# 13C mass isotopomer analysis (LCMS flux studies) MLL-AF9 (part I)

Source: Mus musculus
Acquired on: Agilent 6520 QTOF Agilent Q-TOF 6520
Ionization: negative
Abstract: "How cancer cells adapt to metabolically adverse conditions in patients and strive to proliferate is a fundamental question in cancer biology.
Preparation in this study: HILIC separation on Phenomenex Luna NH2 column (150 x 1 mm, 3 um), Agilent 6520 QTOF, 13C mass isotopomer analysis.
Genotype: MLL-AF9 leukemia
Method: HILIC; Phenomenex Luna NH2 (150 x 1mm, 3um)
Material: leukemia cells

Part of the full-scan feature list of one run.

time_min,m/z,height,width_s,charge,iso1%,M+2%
15.67,199.803,1.2e3,22,-,-,-
15.69,458.184,3.2e3,7,-,-,-
15.69,195.032,1.5e3,39,-,-,-
15.69,817.372,1.4e3,9,-,-,-
15.69,129.091,1.3e3,33,-,-,-
15.71,286.910,4.5e3,21,-,-,-
15.71,233.923,2.2e3,22,-,-,-
15.71,168.041,2.0e3,27,-,-,-
15.71,845.357,1.6e3,8,1,50,-
15.71,816.382,1.5e3,8,-,-,-
15.72,210.931,4.4e3,23,-,-,-
15.72,336.897,3.1e3,22,-,-,-
15.72,85.029,2.4e3,7,-,-,-
15.72,162.838,1.7e3,40,-,-,-
15.72,470.257,1.6e3,9,-,-,-
15.72,173.103,1.6e3,14,-,-,-
15.74,519.109,2.8e3,18,1,43,55
15.74,345.087,1.9e3,18,-,-,-
15.74,195.810,1.7e3,20,-,-,-
15.74,272.019,1.5e3,9,-,-,-
15.74,1015.442,1.4e3,10,1,62,-
15.74,470.252,1.3e3,32,-,-,-
15.76,247.040,5.7e3,39,-,-,-
15.76,274.053,1.6e3,16,-,-,-
15.76,388.130,1.3e3,12,-,-,-
15.76,818.388,1.3e3,10,-,-,-
15.77,810.736,4.4e3,11,3,125,-
15.77,312.906,4.2e3,20,-,-,-
15.77,132.867,2.0e3,63,-,-,-
15.79,134.864,2.4e3,35,-,-,-
15.79,332.916,1.9e3,23,-,-,-
15.79,314.906,1.9e3,21,-,-,-
15.79,178.841,1.4e3,30,-,-,-
15.79,821.374,1.3e3,7,-,-,-
15.79,209.934,1.2e3,26,-,-,-
15.81,257.923,3.1e3,25,-,-,-
15.81,529.284,1.5e3,47,1,48,-
15.81,217.007,1.3e3,10,-,-,-
15.82,136.935,3.7e3,31,-,-,-
15.82,235.180,2.1e3,170,-,-,-
15.84,197.806,2.7e3,28,-,-,-
15.84,578.234,1.9e3,12,2,79,-
15.84,195.809,1.8e3,13,-,-,-
15.84,276.931,1.7e3,24,-,-,-
15.84,1157.481,1.5e3,9,-,-,-
15.84,173.101,1.5e3,18,-,-,-
15.84,501.260,1.4e3,37,-,-,-
15.86,554.121,2.5e3,9,-,-,-
15.86,304.059,2.1e3,9,-,-,-
15.86,271.156,1.7e3,42,-,-,-
15.86,635.248,1.6e3,46,-,-,-
15.86,338.047,1.3e3,7,-,-,-
15.87,655.106,3.3e3,9,1,32,-
15.87,649.099,2.2e3,9,-,-,-
15.87,304.063,2.2e3,16,-,-,-
15.87,635.255,2.1e3,7,-,-,-
15.87,332.912,1.8e3,6,-,-,-
15.87,503.270,1.4e3,13,-,-,-
15.87,489.265,1.3e3,15,-,-,-
15.87,515.276,1.2e3,22,-,-,-
15.89,272.088,5.3e3,11,-,-,-
15.89,560.255,1.7e3,6,-,-,-
15.89,486.245,1.3e3,31,-,-,-
15.91,160.841,2.2e3,39,-,-,-
15.91,775.357,1.4e3,11,2,57,-
15.91,311.093,1.4e3,28,-,-,-
15.91,984.439,1.3e3,7,-,-,-
15.91,619.246,1.2e3,13,-,-,-
15.92,617.230,2.2e3,8,-,-,-
15.92,421.102,2.0e3,12,1,26,-
15.92,456.163,1.7e3,6,-,-,-
15.92,431.177,1.4e3,11,-,-,-
15.94,288.946,2.9e3,10,-,-,-
15.96,291.081,3.8e3,9,-,-,-
15.96,324.944,2.9e3,7,-,-,-
15.96,168.990,1.9e3,25,-,-,-
15.96,246.059,1.2e3,12,-,-,-
15.97,246.966,1.3e3,9,-,-,-
15.99,196.902,2.1e3,9,-,-,-
15.99,326.935,1.5e3,12,-,-,-
15.99,311.167,1.4e3,33,-,-,-
15.99,398.855,1.3e3,16,-,-,-
15.99,444.029,1.2e3,14,-,-,-
16.01,235.913,3.3e3,24,-,-,-
16.01,338.887,2.9e3,35,-,-,-
16.01,468.845,1.3e3,14,-,-,-
16.01,340.879,1.2e3,16,-,-,-
16.02,408.877,1.9e3,19,-,-,-
16.02,253.923,1.9e3,19,-,-,-
16.02,418.853,1.3e3,14,-,-,-
16.02,255.913,1.2e3,14,-,-,-
16.04,390.867,4.7e3,17,1,24,-
16.04,435.813,2.0e3,13,-,-,-
16.04,446.008,1.3e3,12,-,-,-
16.04,271.098,1.2e3,19,-,-,-
16.06,512.791,2.6e3,12,-,-,-
16.06,195.904,1.8e3,16,-,-,-
16.06,358.871,1.7e3,14,-,-,-
16.06,574.753,1.5e3,10,-,-,-
16.06,412.878,1.5e3,11,-,-,-
